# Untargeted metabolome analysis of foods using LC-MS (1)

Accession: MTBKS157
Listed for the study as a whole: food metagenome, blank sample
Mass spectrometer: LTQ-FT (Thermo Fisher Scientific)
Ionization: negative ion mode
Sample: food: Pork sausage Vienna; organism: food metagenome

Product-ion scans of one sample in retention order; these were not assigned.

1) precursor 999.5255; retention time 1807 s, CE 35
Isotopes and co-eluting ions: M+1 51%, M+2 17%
819.4229;0.13, 901.9503;0.14, 920.8872;0.29
926.5431;0.29, 928.0419;0.12, 963.3521;0.08
975.9307;0.15, 978.8562;0.20, 981.6686;1.00
982.7544;0.11

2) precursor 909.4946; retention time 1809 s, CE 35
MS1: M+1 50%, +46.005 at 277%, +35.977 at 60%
347.2853;0.22, 348.3232;0.14, 559.4007;0.17
600.4398;0.68, 601.3976;0.57, 612.5674;0.45
613.4752;0.32, 824.5718;0.22, 865.7249;0.38
866.5496;0.94, 867.5817;0.53, 868.5064;1.00
892.5233;0.50, 893.5837;0.86

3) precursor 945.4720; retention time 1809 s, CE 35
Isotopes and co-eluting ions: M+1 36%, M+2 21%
534.3760;0.04, 737.3130;0.05, 771.2131;0.10
909.5668;1.00, 914.0761;0.03, 927.6866;0.04

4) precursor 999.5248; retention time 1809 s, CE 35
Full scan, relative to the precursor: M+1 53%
515.4108;0.31, 654.6251;0.21, 656.6144;0.15
710.2294;0.13, 725.0930;0.29, 825.3420;0.31
898.5623;1.00, 933.3385;0.38, 977.9314;0.84

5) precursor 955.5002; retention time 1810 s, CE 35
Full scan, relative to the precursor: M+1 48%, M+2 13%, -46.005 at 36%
668.1340;0.82, 697.7856;1.00, 758.0612;0.19
760.1360;0.45, 798.2074;0.15, 811.6663;0.53
841.6174;0.19, 859.7758;0.61, 895.6082;0.86
898.4620;0.51, 913.6900;0.10, 937.5568;0.30
938.9422;0.63, 940.2501;0.74

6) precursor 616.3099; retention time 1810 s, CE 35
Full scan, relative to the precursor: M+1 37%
364.3273;0.08, 457.3104;0.24, 462.4290;0.04
501.3287;1.00, 502.3138;0.03, 572.4832;0.24
598.4146;0.14

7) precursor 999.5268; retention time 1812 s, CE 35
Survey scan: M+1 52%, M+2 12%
919.2119;0.28, 928.1267;0.79, 929.0353;0.79
955.3075;0.10, 957.6941;0.11, 980.8945;1.00
981.8760;0.21

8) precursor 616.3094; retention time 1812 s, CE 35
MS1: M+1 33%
364.2702;0.06, 457.3282;0.16, 462.2557;0.07
501.3622;1.00, 502.6119;0.04, 524.8657;0.03
572.4943;0.20, 597.5502;0.04, 598.5181;0.16
606.5532;0.03

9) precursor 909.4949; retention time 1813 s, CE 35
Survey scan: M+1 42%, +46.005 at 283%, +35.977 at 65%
347.2101;0.27, 405.2141;0.18, 559.3737;0.20
600.4035;0.80, 601.3782;0.59, 612.4760;0.40
613.5653;0.33, 823.4580;0.16, 865.5071;0.44
866.5638;0.94, 867.5503;0.49, 868.5179;0.97
892.6146;0.47, 893.6035;1.00

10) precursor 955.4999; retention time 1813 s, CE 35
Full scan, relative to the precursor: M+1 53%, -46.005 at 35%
289.9034;0.19, 506.9031;0.23, 556.4040;0.22
650.7276;0.21, 695.4426;0.07, 699.2079;0.07
776.9774;0.27, 877.8206;0.38, 913.4033;0.17
921.0610;0.28, 929.6412;0.19, 930.3203;0.06
939.0835;1.00

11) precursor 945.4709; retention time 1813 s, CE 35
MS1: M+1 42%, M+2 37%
428.4294;0.08, 503.4612;0.12, 603.0545;0.12
694.4083;0.19, 865.6168;0.20, 902.5690;0.11
909.0382;0.33, 909.6916;0.63, 911.4095;1.00
912.1688;0.31, 916.2736;0.12, 925.1189;0.16
928.4610;0.18, 929.8489;0.09

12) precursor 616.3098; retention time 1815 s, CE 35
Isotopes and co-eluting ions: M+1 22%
364.2891;0.04, 457.2762;0.25, 501.3745;1.00
572.5049;0.20, 598.4084;0.13, 606.8033;0.06

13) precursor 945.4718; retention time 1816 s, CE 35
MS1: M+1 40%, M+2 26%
577.2697;0.04, 791.0188;0.18, 838.1365;0.04
884.7473;0.15, 893.5727;0.09, 908.9675;0.04
910.6865;1.00, 914.9056;0.04, 916.6918;0.06
928.0855;0.09, 928.9615;0.10

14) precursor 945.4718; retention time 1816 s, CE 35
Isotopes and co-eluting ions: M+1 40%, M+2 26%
390.2734;0.04, 694.4142;0.15, 744.9176;0.07
791.0181;0.07, 797.4580;0.06, 829.4285;0.05
861.4743;0.07, 862.7385;0.04, 884.7288;0.12
906.2348;0.16, 909.5938;1.00, 912.0172;0.45
924.6757;0.06, 929.4815;0.17

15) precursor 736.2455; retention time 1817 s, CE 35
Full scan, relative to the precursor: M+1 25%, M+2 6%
570.5076;0.07, 689.3028;0.06, 700.7877;0.05
701.4839;0.10, 718.6049;0.29, 719.3420;1.00

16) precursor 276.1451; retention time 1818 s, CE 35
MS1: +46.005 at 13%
126.9746;0.03, 154.0332;0.08, 155.0737;0.08
173.1736;0.06, 188.0100;0.05, 191.9679;1.00
217.1400;0.06, 228.1771;0.04, 231.9887;0.13
233.0241;0.03, 238.0384;0.07, 258.0173;0.32
259.0829;0.08, 260.9488;0.06

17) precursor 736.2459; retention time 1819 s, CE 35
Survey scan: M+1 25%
521.1832;0.03, 572.0464;0.04, 700.9772;0.06
718.4656;0.13, 719.3805;1.00, 729.0481;0.04

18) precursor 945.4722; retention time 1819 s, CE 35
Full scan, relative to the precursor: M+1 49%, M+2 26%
736.0573;0.09, 856.3377;0.09, 883.9810;0.03
901.2748;0.14, 906.0443;0.23, 910.5511;1.00
928.6069;0.13

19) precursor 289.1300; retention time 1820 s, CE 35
127.9828;0.28, 168.0044;0.12, 222.0594;1.00
255.1480;0.13, 271.1800;0.09

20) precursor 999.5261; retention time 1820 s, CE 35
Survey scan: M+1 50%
735.1330;0.17, 754.4125;0.14, 781.2029;0.29
795.4103;0.09, 841.6852;1.00, 871.7225;0.22
902.1940;0.07, 940.2844;0.07, 956.1680;0.11
963.8865;0.19, 970.6899;0.22, 982.2930;0.13
982.9507;0.30

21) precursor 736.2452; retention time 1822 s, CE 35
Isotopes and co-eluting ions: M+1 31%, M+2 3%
458.2222;0.04, 485.1502;0.03, 700.3844;0.06
718.2435;1.00

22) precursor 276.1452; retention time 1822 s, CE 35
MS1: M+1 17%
192.0332;1.00, 203.8805;0.03, 230.0357;0.09
231.9791;0.15, 240.0948;0.08, 242.1001;0.03
247.9856;0.06, 257.9540;0.36, 259.1899;0.10

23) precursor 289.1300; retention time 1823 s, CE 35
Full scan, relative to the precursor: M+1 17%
127.9276;0.12, 167.9664;0.12, 222.1566;1.00
255.1429;0.11, 271.0261;0.07

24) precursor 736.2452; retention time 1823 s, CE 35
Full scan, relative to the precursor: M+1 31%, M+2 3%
458.3800;0.04, 692.7411;0.04, 701.4204;0.05
719.2530;1.00

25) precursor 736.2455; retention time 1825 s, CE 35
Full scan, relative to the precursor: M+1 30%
485.2545;0.04, 569.1371;0.03, 688.1993;0.03
700.4022;0.04, 718.2958;1.00

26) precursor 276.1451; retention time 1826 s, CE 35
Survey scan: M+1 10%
168.1616;0.07, 190.0476;0.04, 192.0991;1.00
207.2621;0.04, 230.2323;0.07, 232.0709;0.16
232.8410;0.05, 241.8393;0.04, 246.0485;0.09
258.0201;0.17, 258.9701;0.06, 261.0485;0.11

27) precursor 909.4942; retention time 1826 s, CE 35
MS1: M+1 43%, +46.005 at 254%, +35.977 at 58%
347.2964;0.16, 503.3816;0.09, 515.4588;0.12
558.5691;0.22, 600.4628;1.00, 612.5113;0.47
656.5543;0.08, 753.5461;0.11, 823.5566;0.27
865.5225;1.00, 867.0865;0.33, 867.7115;0.65
891.7480;0.14, 892.5325;0.79

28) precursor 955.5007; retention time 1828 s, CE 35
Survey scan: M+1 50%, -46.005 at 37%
614.3121;0.89, 655.8985;0.14, 723.8503;0.08
745.4671;0.06, 761.6047;0.53, 866.4786;0.79
900.7829;0.11, 913.5443;0.24, 918.0013;0.36
919.2895;0.11, 924.0245;0.06, 932.5786;0.82
933.7208;1.00, 937.7788;0.07

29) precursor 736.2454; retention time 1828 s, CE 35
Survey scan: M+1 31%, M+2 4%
485.2444;0.04, 688.4320;0.03, 700.2429;0.05
706.1160;0.05, 718.3517;1.00

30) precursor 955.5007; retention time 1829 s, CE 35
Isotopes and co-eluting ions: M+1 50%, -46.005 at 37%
458.7059;0.31, 635.0748;0.25, 689.0372;0.18
714.6477;0.20, 803.4750;0.28, 816.2165;0.29
821.6317;0.53, 830.2128;0.15, 911.5723;0.23
919.9127;0.26, 926.5026;1.00, 929.1664;0.27
934.7878;0.57, 938.5378;0.27

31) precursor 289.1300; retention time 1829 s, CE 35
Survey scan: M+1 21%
127.9563;0.05, 168.0562;0.13, 222.1168;1.00
255.1553;0.11, 270.8752;0.05

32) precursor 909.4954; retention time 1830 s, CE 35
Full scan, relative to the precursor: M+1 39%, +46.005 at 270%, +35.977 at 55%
347.2317;0.23, 503.3482;0.06, 515.4371;0.06
558.2983;0.07, 583.4962;0.18, 600.4782;0.92
612.4760;0.41, 656.3531;0.12, 733.0736;0.07
753.3864;0.22, 823.5641;0.19, 865.5056;0.70
867.5582;1.00, 892.5405;0.83

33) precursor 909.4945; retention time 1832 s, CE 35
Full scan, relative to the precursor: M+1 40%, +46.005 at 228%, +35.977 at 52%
347.2942;0.21, 503.3639;0.07, 558.4896;0.17
559.5096;0.07, 583.4526;0.12, 600.4680;0.86
612.4741;0.44, 697.4935;0.09, 753.3303;0.14
823.6402;0.12, 865.5356;0.67, 867.5408;1.00
887.8888;0.09, 892.4357;0.90

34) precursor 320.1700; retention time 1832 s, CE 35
131.1165;0.32, 190.1413;0.24, 227.2646;0.21
235.8654;0.87, 248.1829;0.39, 252.3010;0.68
253.8962;0.27, 274.9827;0.36, 276.0525;0.51
284.1122;1.00, 285.0694;0.33, 286.1232;0.18
290.0327;0.15, 292.0139;0.33

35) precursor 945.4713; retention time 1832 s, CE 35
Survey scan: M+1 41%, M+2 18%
604.4466;0.12, 764.5360;0.14, 879.4595;0.09
897.4787;0.21, 909.5319;1.00, 915.3018;0.12
916.7645;0.15, 923.0527;0.07, 923.7902;0.03
926.9321;0.07, 927.7333;0.11

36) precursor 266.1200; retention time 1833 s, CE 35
160.9768;0.15, 163.0283;0.14, 166.9330;0.22
178.0430;0.17, 206.2045;0.19, 219.9940;1.00
221.8880;0.45, 222.9025;0.59, 223.9036;0.16
238.1901;0.93, 247.7703;0.64

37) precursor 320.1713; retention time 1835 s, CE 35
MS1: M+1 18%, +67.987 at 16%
140.1284;0.06, 167.8313;0.05, 230.8340;0.08
236.2032;1.00, 248.8483;0.08, 274.2053;0.10
275.9936;0.73, 281.9025;0.13, 284.3333;0.06
286.0095;0.06, 302.2640;0.42, 303.0305;0.41

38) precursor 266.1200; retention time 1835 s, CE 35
124.0578;0.42, 133.9899;0.47, 160.9342;0.69
183.0207;0.16, 194.0836;0.36, 219.9656;1.00
222.2442;0.96, 223.0275;0.80, 227.9440;0.21
230.1950;0.49, 230.9965;0.56, 248.1628;0.56
250.8411;0.25

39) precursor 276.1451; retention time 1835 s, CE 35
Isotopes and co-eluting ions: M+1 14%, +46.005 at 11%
130.1465;0.10, 164.1652;0.18, 173.1158;0.10
186.1437;0.18, 193.0657;0.18, 201.2200;0.11
206.0886;0.10, 213.0716;0.22, 231.1286;0.29
232.9913;0.23, 244.9371;0.08, 258.9261;1.00
262.1754;0.42, 263.1453;0.11

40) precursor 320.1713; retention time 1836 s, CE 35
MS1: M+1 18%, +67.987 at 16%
113.9114;0.11, 201.7745;0.13, 211.0223;0.47
223.1424;0.13, 233.7805;0.10, 254.8887;0.14
276.0123;0.27, 278.2819;1.00, 285.9011;0.25
287.1218;0.49, 292.2748;0.10, 293.8270;0.78
304.0134;0.81, 307.2076;0.17

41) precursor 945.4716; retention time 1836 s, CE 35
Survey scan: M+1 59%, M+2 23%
666.5048;0.10, 772.8295;0.09, 781.5643;0.08
829.7554;0.14, 836.3624;0.13, 855.0323;0.11
860.6969;0.09, 879.0470;0.13, 881.3867;0.14
909.5294;1.00, 914.0016;0.44, 914.8755;0.06
927.4575;0.50, 928.4216;0.10

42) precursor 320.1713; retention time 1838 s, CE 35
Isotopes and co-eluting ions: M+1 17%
190.0505;0.29, 191.9235;0.57, 222.9003;0.20
234.0478;0.25, 236.0998;0.14, 249.1858;0.16
257.0218;0.35, 272.7719;0.30, 273.8273;0.58
275.0723;0.49, 276.0121;1.00, 278.8465;0.26
281.8558;0.52, 302.0166;0.96

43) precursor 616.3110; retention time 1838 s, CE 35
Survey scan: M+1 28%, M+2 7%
457.4211;0.16, 462.3582;0.04, 501.4139;1.00
504.1635;0.03, 540.9083;0.06, 570.3043;0.04
572.3794;0.21, 576.4391;0.06, 580.2402;0.07
581.2613;0.04, 585.8411;0.04, 598.3906;0.10
601.2950;0.05, 607.5659;0.13

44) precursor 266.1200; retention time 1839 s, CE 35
134.0211;0.10, 150.0613;0.33, 183.0539;0.34
207.9008;0.09, 218.0741;0.30, 219.7476;0.71
222.0948;0.20, 223.1129;0.53, 230.8013;1.00
248.0476;0.24, 250.9605;0.52

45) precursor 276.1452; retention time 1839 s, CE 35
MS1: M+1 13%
100.9498;0.09, 121.1144;0.09, 145.8847;0.09
173.0460;0.08, 192.2136;0.44, 198.8978;0.09
207.0873;0.12, 213.1097;0.56, 231.2336;0.16
233.0769;0.61, 234.0519;0.08, 235.0790;0.24
259.1682;1.00, 261.9846;0.08

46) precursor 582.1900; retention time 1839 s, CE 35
175.0079;0.15, 254.2280;0.27, 272.0696;0.66
275.2846;0.16, 304.2191;0.79, 309.1529;0.29
397.2529;0.22, 432.8802;0.13, 453.1169;0.43
518.4631;0.13, 538.4458;0.20, 546.2397;0.28
563.4060;0.55, 564.2961;1.00

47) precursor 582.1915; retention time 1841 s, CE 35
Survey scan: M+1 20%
210.0768;0.12, 254.1177;0.32, 272.2932;0.34
275.1088;0.16, 304.1277;1.00, 351.0446;0.18
403.9850;0.12, 453.2979;0.19, 466.2136;0.12
546.2543;0.10, 547.1274;0.12, 559.3209;0.22
561.0038;0.16, 564.4307;0.56

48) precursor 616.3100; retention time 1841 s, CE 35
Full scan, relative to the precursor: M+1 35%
210.0989;0.04, 332.6873;0.03, 364.3640;0.07
457.4406;0.25, 485.1880;0.03, 501.3138;1.00
502.3682;0.03, 540.9620;0.04, 572.3466;0.29
595.0140;0.06, 597.3066;0.06, 598.3384;0.19
606.8342;0.10, 607.5555;0.04

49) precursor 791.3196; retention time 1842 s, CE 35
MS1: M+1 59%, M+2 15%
282.1232;0.05, 428.1897;0.05, 533.3811;0.11
583.3848;0.07, 658.3682;0.03, 668.2764;0.05
694.3176;0.04, 728.1780;0.03, 754.6668;0.09
755.5301;0.39, 756.5859;0.20, 773.2379;1.00
774.1817;0.09, 776.8207;0.09

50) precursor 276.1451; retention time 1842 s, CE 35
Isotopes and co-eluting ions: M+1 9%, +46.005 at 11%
181.0533;0.08, 182.9206;0.11, 186.8612;0.14
187.9166;0.07, 191.9353;0.07, 208.9550;0.09
213.2616;1.00, 214.2288;0.19, 216.9554;0.13
233.1425;0.61, 241.2260;0.09, 259.0027;0.17
259.8466;0.08, 262.3024;0.09

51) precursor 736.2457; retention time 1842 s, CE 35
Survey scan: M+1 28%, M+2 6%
702.2152;0.06, 708.2541;0.06, 719.4914;0.20
720.3630;1.00

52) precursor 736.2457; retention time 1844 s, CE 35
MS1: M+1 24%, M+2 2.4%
570.3478;0.05, 701.2283;0.06, 718.2726;0.23
719.4020;1.00

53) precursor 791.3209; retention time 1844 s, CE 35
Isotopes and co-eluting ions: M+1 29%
411.2935;0.05, 428.3602;0.05, 676.4229;0.03
728.9968;0.06, 738.1542;0.07, 748.6248;0.08
752.8637;0.03, 755.3198;0.37, 756.3277;0.07
773.3132;1.00, 774.1929;0.04, 782.5476;0.05

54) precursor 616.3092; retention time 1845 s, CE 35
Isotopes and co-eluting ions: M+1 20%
341.2590;0.04, 432.5263;0.05, 457.3395;0.26
462.0345;0.06, 501.4410;1.00, 528.1415;0.07
529.3417;0.05, 540.8484;0.06, 570.2762;0.08
572.3967;0.27, 578.9897;0.08, 597.6047;0.16
598.5179;0.18, 607.7418;0.15

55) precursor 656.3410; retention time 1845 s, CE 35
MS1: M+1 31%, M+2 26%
193.1147;0.30, 424.9225;0.34, 444.3442;1.00
513.0362;0.16, 541.4686;0.27, 543.6315;0.31
596.0794;0.16, 598.1136;0.22, 603.9887;0.29
610.2977;0.20, 612.6945;0.60, 620.4849;0.15
636.5593;0.29, 638.3866;0.46

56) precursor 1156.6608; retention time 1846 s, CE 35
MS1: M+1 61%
792.5856;0.06, 809.5505;0.07, 921.5677;0.36
938.6014;0.10, 965.7113;0.11, 979.7053;0.13
983.6718;0.09, 997.6545;0.34, 1006.1984;0.13
1009.7017;0.09, 1027.6044;0.43, 1112.8142;0.12
1126.5958;1.00, 1138.3979;0.35

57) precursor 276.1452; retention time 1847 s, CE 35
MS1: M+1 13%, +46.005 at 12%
144.1071;0.25, 182.0389;0.16, 187.8601;0.16
192.1307;0.77, 202.0224;0.18, 207.9534;0.23
213.9616;0.38, 216.9262;0.29, 228.0421;0.15
230.0019;0.35, 231.0759;0.17, 231.9950;0.45
258.0749;1.00, 259.1242;0.41

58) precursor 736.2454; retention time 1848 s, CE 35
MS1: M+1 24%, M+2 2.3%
701.4641;0.05, 707.2200;0.05, 718.2226;0.18
719.2921;1.00

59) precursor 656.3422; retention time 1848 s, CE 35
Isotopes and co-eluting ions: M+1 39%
202.0879;0.31, 290.2307;0.55, 416.2035;0.18
444.2856;0.46, 484.4605;0.32, 541.0389;1.00
544.8032;0.37, 590.3229;0.23, 596.5648;0.21
600.5034;0.23, 610.5017;0.22, 612.2273;0.79
620.0575;0.45, 638.3707;0.45

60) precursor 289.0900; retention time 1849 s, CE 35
127.9852;0.82, 167.9820;0.05, 171.0071;0.05
179.0842;0.03, 215.1642;0.07, 222.1539;0.53
243.1187;0.17, 245.1522;0.10, 253.1513;0.04
254.0641;0.07, 255.1575;1.00, 258.1146;0.03
271.0327;0.52

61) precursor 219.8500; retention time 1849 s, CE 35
146.8467;0.07, 157.8891;0.07, 172.9458;0.34
178.2040;0.05, 182.9719;0.08, 191.2039;0.08
192.1313;0.08, 201.2118;0.32, 201.9590;1.00
205.0367;0.19

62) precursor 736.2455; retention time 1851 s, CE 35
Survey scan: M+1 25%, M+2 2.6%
485.1716;0.03, 700.2559;0.06, 706.3832;0.06
718.2548;1.00

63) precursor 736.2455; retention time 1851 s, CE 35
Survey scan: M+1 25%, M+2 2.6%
570.3073;0.03, 701.1431;0.10, 707.1790;0.04
719.2203;1.00

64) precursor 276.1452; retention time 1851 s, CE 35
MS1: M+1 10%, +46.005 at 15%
146.0701;0.04, 184.0835;0.13, 191.9220;0.38
202.8419;0.07, 208.0114;0.11, 216.8701;0.16
217.9754;0.08, 230.0083;0.21, 231.1273;0.23
232.0272;0.27, 240.9490;0.08, 242.0998;0.15
257.8995;1.00, 258.8194;0.23

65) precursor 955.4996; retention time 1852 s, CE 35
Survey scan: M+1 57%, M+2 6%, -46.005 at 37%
725.1854;0.13, 775.0565;0.29, 893.8682;0.51
903.2189;0.23, 907.0038;0.14, 910.8682;0.19
916.8205;0.14, 924.3621;0.52, 925.1288;0.55
932.0660;0.53, 933.3608;1.00, 936.7073;0.21
937.8984;0.95, 940.9658;0.34

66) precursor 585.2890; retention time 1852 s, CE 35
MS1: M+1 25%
355.3851;0.06, 453.3360;0.26, 470.4355;0.31
539.0123;0.03, 550.2609;0.12, 566.6198;0.04
567.4222;1.00

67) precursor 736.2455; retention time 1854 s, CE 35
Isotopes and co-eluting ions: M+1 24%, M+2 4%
485.1911;0.04, 688.3513;0.03, 700.2925;0.08
718.2626;1.00

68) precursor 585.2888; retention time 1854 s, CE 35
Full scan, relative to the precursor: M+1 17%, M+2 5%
229.0007;0.07, 355.2778;0.08, 453.2956;0.35
470.2629;0.49, 547.3182;0.03, 550.1738;0.23
566.8279;0.10, 567.4577;1.00, 568.4086;0.06

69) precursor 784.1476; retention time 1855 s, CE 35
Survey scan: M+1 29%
346.1267;0.56, 399.0898;0.06, 437.1891;1.00
471.3441;0.03, 517.3606;0.08, 572.1617;0.03
688.2914;0.07, 694.3912;0.06, 718.0639;0.06
752.2852;0.05, 759.6419;0.07, 762.2248;0.05
765.5267;0.13, 766.5190;0.10

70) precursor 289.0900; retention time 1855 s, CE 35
128.0236;1.00, 152.9465;0.05, 171.0880;0.06
215.0801;0.11, 222.0836;0.03, 253.1585;0.05
255.2228;0.25, 271.1292;0.41

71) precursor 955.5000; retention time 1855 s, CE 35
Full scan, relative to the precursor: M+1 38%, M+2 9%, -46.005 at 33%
440.1645;0.18, 528.9716;0.25, 665.0835;0.17
669.4639;0.52, 724.0563;0.27, 774.3822;0.27
790.8062;0.22, 817.0223;0.29, 885.8641;0.13
902.3427;0.66, 916.0190;0.27, 933.8864;0.13
937.1501;1.00, 946.6914;0.11

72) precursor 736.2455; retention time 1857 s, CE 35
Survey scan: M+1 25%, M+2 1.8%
485.1799;0.05, 700.3077;0.09, 706.4393;0.04
718.3272;1.00

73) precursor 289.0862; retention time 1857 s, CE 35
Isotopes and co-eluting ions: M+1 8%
127.9322;1.00, 153.1581;0.03, 159.9652;0.05
171.0881;0.06, 215.0989;0.10, 222.0611;0.03
252.9981;0.05, 255.0512;0.19, 271.1403;0.32

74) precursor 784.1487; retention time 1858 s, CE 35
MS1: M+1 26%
346.2449;0.25, 437.1799;1.00, 766.1464;0.04

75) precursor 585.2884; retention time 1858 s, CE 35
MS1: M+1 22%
284.1375;0.04, 355.2014;0.11, 409.2835;0.05
453.3923;0.19, 469.8333;0.11, 470.4926;0.53
494.9987;0.04, 550.4351;0.13, 566.7087;0.05
567.3808;1.00, 568.3522;0.05

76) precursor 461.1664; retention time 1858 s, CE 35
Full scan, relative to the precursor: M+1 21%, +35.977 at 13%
134.9874;0.40, 152.9745;0.03, 163.0930;0.13
205.1200;0.13, 244.2292;0.06, 306.0252;0.04
315.2092;1.00, 316.3419;0.10, 364.7937;0.09
400.9777;0.06, 405.3554;0.04, 426.9122;0.03
430.3540;0.09, 443.1981;0.18

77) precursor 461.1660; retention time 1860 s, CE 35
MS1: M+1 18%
135.1611;0.29, 142.9890;0.04, 162.9671;0.07
205.0378;0.25, 315.2408;1.00, 316.0717;0.03
329.1967;0.03, 415.9956;0.05, 442.3947;0.04

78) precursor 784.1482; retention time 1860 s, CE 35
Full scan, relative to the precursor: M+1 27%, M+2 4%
346.1904;0.43, 437.2387;1.00, 765.5056;0.09
766.5862;0.04

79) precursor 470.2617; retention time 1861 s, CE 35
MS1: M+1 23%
369.2592;0.04, 426.3129;1.00

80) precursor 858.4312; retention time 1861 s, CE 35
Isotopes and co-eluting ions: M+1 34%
709.4247;0.21, 726.5552;0.13, 743.6138;0.05
822.8545;0.06, 823.4710;0.17, 840.4088;1.00
841.5667;0.04

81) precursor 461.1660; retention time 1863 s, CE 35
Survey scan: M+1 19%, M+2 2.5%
134.9992;0.43, 143.0526;0.05, 163.1081;0.05
204.9849;0.18, 315.1810;1.00, 430.3051;0.03
442.2388;0.06, 443.3698;0.07

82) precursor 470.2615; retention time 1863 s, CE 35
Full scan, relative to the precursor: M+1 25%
369.3856;0.06, 426.4054;1.00

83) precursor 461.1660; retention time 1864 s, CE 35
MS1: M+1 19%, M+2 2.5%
135.0227;0.54, 136.0073;0.22, 142.9046;0.10
163.0369;0.13, 164.0400;0.07, 205.0819;0.12
206.0128;0.16, 306.1609;0.06, 315.1317;1.00
316.2179;0.88, 331.2810;0.09, 418.1872;0.09
424.6934;0.07, 444.1348;0.11

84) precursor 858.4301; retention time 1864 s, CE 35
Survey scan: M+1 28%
709.5975;0.21, 726.6585;0.09, 743.5018;0.06
813.4095;0.03, 815.5456;0.05, 823.5241;0.10
835.8286;0.05, 840.4380;1.00

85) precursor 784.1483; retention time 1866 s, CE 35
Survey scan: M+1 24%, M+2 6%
346.1284;0.35, 347.0309;0.14, 437.0553;1.00
438.2593;0.43, 678.7553;0.03, 721.7654;0.04
739.1713;0.05, 741.4328;0.03, 766.2094;0.04
767.2204;0.06

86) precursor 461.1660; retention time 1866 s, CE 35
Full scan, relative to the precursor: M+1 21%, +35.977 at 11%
135.0319;0.26, 136.0142;0.24, 143.0644;0.14
152.9900;0.06, 163.0673;0.16, 205.0862;0.31
205.9866;0.07, 278.1376;0.07, 315.0836;0.83
316.1296;1.00, 317.3842;0.11, 426.3088;0.04
443.8958;0.04, 445.0302;0.24

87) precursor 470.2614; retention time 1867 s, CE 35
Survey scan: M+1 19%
369.3320;0.09, 426.2633;1.00, 452.1414;0.05

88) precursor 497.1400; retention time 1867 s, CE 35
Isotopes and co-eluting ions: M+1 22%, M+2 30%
461.3310;1.00, 479.2076;0.03

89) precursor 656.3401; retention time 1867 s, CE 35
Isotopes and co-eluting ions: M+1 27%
249.9524;0.93, 444.5041;0.68, 520.2452;0.42
538.2604;0.32, 576.7671;0.37, 588.0825;0.30
592.2173;0.32, 618.0382;0.41, 618.9648;0.33
621.5099;0.74, 625.9149;1.00, 637.7310;0.62
639.2279;0.30, 647.0318;0.42

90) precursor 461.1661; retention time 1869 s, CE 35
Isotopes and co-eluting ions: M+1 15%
134.9538;0.77, 162.9863;0.16, 254.0275;0.11
306.0818;0.55, 314.9834;0.73, 316.0802;1.00
372.0956;0.30, 383.4236;0.13, 388.1096;0.17
415.9512;0.39, 418.2752;0.21, 431.5273;0.30
432.2538;0.14, 445.3539;0.17

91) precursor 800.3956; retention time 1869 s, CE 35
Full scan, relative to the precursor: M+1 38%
636.5717;0.05, 685.6320;0.04, 691.2805;0.04
709.8633;0.05, 750.8375;0.07, 753.8956;0.04
756.4252;0.03, 765.5079;1.00, 777.9114;0.07
782.4559;0.92, 783.6658;0.03
